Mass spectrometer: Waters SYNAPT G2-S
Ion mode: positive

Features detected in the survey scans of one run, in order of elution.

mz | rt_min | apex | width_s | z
176.8763 | 7.76 | 7.3e2 | 41 | -
141.0489 | 7.84 | 7.7e3 | 13 | -
433.2481 | 7.84 | 4.4e3 | 21 | -
430.2947 | 7.84 | 2.0e3 | 29 | -
222.1700 | 7.84 | 8.9e2 | 21 | -
319.1904 | 7.84 | 8.6e2 | 25 | -
407.2941 | 7.84 | 6.5e2 | 29 | -
181.1707 | 7.84 | 4.7e2 | 22 | -
282.0677 | 7.90 | 6.9e3 | 13 | -
124.0250 | 7.90 | 2.1e3 | 41 | -
467.3136 | 7.90 | 1.6e3 | 41 | -
244.1118 | 7.90 | 1.5e3 | 17 | -
226.1452 | 7.90 | 1.5e3 | 29 | -
761.2228 | 7.90 | 1.2e3 | 29 | -
721.5040 | 7.90 | 1.2e3 | 26 | -
549.2666 | 7.90 | 1.1e3 | 24 | -
450.2658 | 7.90 | 1.0e3 | 62 | -
581.3095 | 7.90 | 9.2e2 | 22 | -
687.1949 | 7.90 | 8.6e2 | 36 | -
511.2802 | 7.90 | 7.6e2 | 22 | -
521.2752 | 7.90 | 7.5e2 | 25 | -
569.3396 | 7.90 | 4.2e2 | 29 | -
672.2696 | 7.99 | 7.7e3 | 12 | -
439.1005 | 7.99 | 7.6e3 | 34 | 1
208.1701 | 7.99 | 3.6e3 | 33 | 1
477.0568 | 7.99 | 2.2e3 | 12 | -
260.0749 | 7.99 | 1.4e3 | 38 | -
762.3969 | 7.99 | 1.2e3 | 21 | -
297.2208 | 7.99 | 1.1e3 | 21 | -
560.2709 | 7.99 | 9.1e2 | 24 | -
515.3135 | 7.99 | 8.3e2 | 25 | -
258.2797 | 7.99 | 6.1e2 | 33 | -
775.0721 | 8.05 | 7.0e3 | 16 | -
163.9698 | 8.05 | 6.0e3 | 34 | -
565.2406 | 8.05 | 3.7e3 | 29 | 1
428.1880 | 8.05 | 3.4e3 | 17 | -
273.0062 | 8.05 | 3.2e3 | 30 | -
848.9866 | 8.05 | 2.7e3 | 33 | -
833.0100 | 8.05 | 2.6e3 | 37 | -
686.0073 | 8.05 | 1.8e3 | 24 | -
178.1443 | 8.05 | 1.8e3 | 34 | -
189.0179 | 8.05 | 1.6e3 | 29 | -
577.2437 | 8.05 | 1.4e3 | 36 | -
598.9480 | 8.05 | 1.4e3 | 21 | -
147.9915 | 8.05 | 1.2e3 | 29 | -
259.1292 | 8.05 | 9.2e2 | 17 | -
518.2349 | 8.05 | 7.4e2 | 36 | -
687.2087 | 8.05 | 6.7e2 | 34 | -
133.0859 | 8.05 | 5.8e2 | 29 | -
643.3400 | 8.05 | 4.9e2 | 29 | -
305.1246 | 8.11 | 6.8e3 | 16 | -
473.9346 | 8.11 | 3.2e3 | 30 | -
169.9864 | 8.11 | 3.1e3 | 42 | -
212.1031 | 8.11 | 1.7e3 | 29 | -
536.2479 | 8.11 | 1.4e3 | 34 | -
170.1658 | 8.11 | 1.3e3 | 33 | -
328.0548 | 8.11 | 9.6e2 | 24 | -
348.3263 | 8.11 | 9.0e2 | 62 | -
514.2963 | 8.11 | 8.5e2 | 38 | -
503.2991 | 8.11 | 6.0e2 | 29 | -
233.0635 | 8.19 | 5.5e3 | 26 | -
200.1759 | 8.19 | 2.5e3 | 30 | -
560.2525 | 8.19 | 2.5e3 | 21 | -
497.9244 | 8.19 | 1.2e3 | 16 | -
203.1510 | 8.19 | 8.7e2 | 33 | -
348.9301 | 8.25 | 5.9e3 | 38 | -
364.9040 | 8.25 | 5.9e3 | 29 | -
495.9264 | 8.25 | 3.5e3 | 24 | -
511.8994 | 8.25 | 3.4e3 | 24 | -
332.9560 | 8.25 | 3.2e3 | 29 | -
591.3138 | 8.25 | 2.9e3 | 14 | -
658.8958 | 8.25 | 2.3e3 | 24 | -
636.9056 | 8.25 | 2.1e3 | 24 | -
642.9223 | 8.25 | 1.8e3 | 24 | -
366.9024 | 8.25 | 1.6e3 | 24 | -
805.8914 | 8.25 | 1.4e3 | 21 | -
783.9019 | 8.25 | 1.4e3 | 24 | -
350.9279 | 8.25 | 1.3e3 | 29 | -
821.8654 | 8.25 | 1.1e3 | 24 | -
319.1394 | 8.25 | 1.1e3 | 22 | -
604.9569 | 8.25 | 9.8e2 | 24 | -
182.0816 | 8.33 | 7.5e3 | 17 | -
185.9601 | 8.33 | 6.6e3 | 42 | -
118.0658 | 8.33 | 5.8e3 | 17 | -
469.1828 | 8.33 | 5.5e3 | 22 | -
430.1573 | 8.33 | 5.4e3 | 17 | -
191.1069 | 8.33 | 5.2e3 | 17 | -
151.0758 | 8.33 | 4.5e3 | 17 | -
674.3665 | 8.33 | 3.3e3 | 12 | 2
134.1181 | 8.33 | 2.8e3 | 30 | -
453.2089 | 8.33 | 2.8e3 | 21 | -
755.1804 | 8.33 | 2.4e3 | 29 | -
612.3165 | 8.33 | 2.4e3 | 24 | -
159.1168 | 8.33 | 2.0e3 | 17 | -
479.9530 | 8.33 | 1.8e3 | 24 | -
281.0495 | 8.33 | 1.7e3 | 21 | -
242.1589 | 8.33 | 1.3e3 | 38 | -
122.0719 | 8.33 | 1.3e3 | 22 | -
842.2328 | 8.33 | 8.6e2 | 21 | -
205.0687 | 8.39 | 7.3e3 | 26 | -
